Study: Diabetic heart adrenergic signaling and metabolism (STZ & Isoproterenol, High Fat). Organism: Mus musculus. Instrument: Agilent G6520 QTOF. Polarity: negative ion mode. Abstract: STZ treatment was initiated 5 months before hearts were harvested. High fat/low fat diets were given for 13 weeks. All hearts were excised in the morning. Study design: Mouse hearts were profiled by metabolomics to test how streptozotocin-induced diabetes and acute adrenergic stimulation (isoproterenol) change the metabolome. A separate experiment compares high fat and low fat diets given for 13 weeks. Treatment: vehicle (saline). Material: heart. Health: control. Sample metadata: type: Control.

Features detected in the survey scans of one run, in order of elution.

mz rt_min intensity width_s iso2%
182.047 15.64 3.5e3 19 -
122.973 15.64 2.2e3 13 -
501.241 15.64 9.1e2 109 -
146.034 15.64 8.7e2 27 -
247.028 15.65 1.9e3 146 -
470.236 15.65 1.3e3 65 -
938.967 15.65 1.0e3 98 -
95.955 15.67 1.2e3 23 -
244.045 15.67 9.6e2 17 -
180.939 15.67 8.2e2 12 -
328.041 15.69 3.4e3 32 -
441.112 15.70 1.7e3 40 -
198.939 15.70 9.7e2 13 -
249.018 15.70 8.9e2 10 -
218.023 15.70 8.6e2 22 -
1112.941 15.75 9.8e2 18 -
503.251 15.75 9.7e2 25 -
463.251 15.75 8.4e2 58 -
249.021 15.77 9.2e2 10 -
280.218 15.77 8.0e2 8 -
232.911 15.79 3.8e3 29 -
207.058 15.80 1.4e3 6 -
255.061 15.84 1.4e3 16 -
210.917 15.84 8.5e2 5 -
347.073 15.85 9.1e2 25 -
447.250 15.87 1.1e3 15 -
345.072 15.89 1.7e3 108 -
116.951 15.89 1.3e3 24 -
327.006 15.90 9.4e2 20 -
444.217 15.90 8.5e2 43 -
145.050 15.93 8.7e2 26 -
236.847 16.00 9.6e2 14 -
435.258 16.02 8.1e2 12 -
489.256 16.05 1.7e3 119 -
283.247 16.08 1.3e3 5 -
194.899 16.08 1.1e3 5 -
441.113 16.10 1.2e3 48 -
714.136 16.10 1.2e3 14 -
447.253 16.12 1.2e3 35 -
280.221 16.13 9.2e2 96 -
292.876 16.18 8.8e2 29 -
435.258 16.18 8.1e2 10 -
916.431 16.22 1.4e3 12 -
248.959 16.22 8.2e2 25 -
194.894 16.23 1.2e3 11 -
328.041 16.25 1.2e3 33 -
197.957 16.25 9.6e2 10 -
161.983 16.25 9.2e2 13 -
249.020 16.27 1.0e3 49 -
78.953 16.28 1.6e3 16 -
308.060 16.28 1.1e3 18 -
283.249 16.32 1.4e3 23 -
880.915 16.32 8.1e2 11 -
116.951 16.33 1.2e3 19 -
390.232 16.33 8.1e2 20 -
470.235 16.37 1.2e3 26 -
515.267 16.37 9.3e2 9 -
449.271 16.38 1.0e3 84 -
146.034 16.43 8.0e2 30 -
347.075 16.43 7.9e2 12 -
447.260 16.45 9.6e2 8 -
325.008 16.55 1.9e3 192 47
449.266 16.56 9.5e2 14 -
214.904 16.56 8.7e2 15 -
472.233 16.56 7.9e2 13 -
461.252 16.61 1.7e3 157 -
488.255 16.61 8.6e2 14 -
807.959 16.63 2.2e3 499 -
207.057 16.63 1.8e3 203 -
116.952 16.63 9.0e2 8 -
515.262 16.63 8.9e2 16 -
938.964 16.63 8.7e2 30 -
463.249 16.65 8.4e2 26 -
196.897 16.66 8.3e2 8 -
347.070 16.66 8.1e2 7 -
714.137 16.68 1.6e3 18 -
449.274 16.68 9.2e2 13 -
339.017 16.70 8.9e2 54 -
345.072 16.71 1.4e3 36 -
390.233 16.73 8.4e2 28 -
176.034 16.78 7.9e2 73 -
116.950 16.81 1.4e3 28 -
174.943 16.85 8.7e2 52 -
434.276 16.88 1.0e3 63 -
463.254 16.91 1.0e3 9 -
489.255 16.95 1.6e3 125 -
196.893 16.96 1.0e3 16 -
194.900 17.00 1.3e3 12 -
488.260 17.01 9.5e2 97 -
447.254 17.03 1.5e3 84 -
449.269 17.03 9.9e2 21 -
248.959 17.03 9.2e2 67 -
122.960 17.05 1.6e3 122 -
176.033 17.11 7.9e2 90 -
390.237 17.16 8.6e2 26 -
435.259 17.16 8.0e2 7 -
345.072 17.26 1.1e3 43 -
198.942 17.28 1.3e3 103 -
435.262 17.31 9.7e2 17 -
156.933 17.34 9.0e2 57 -
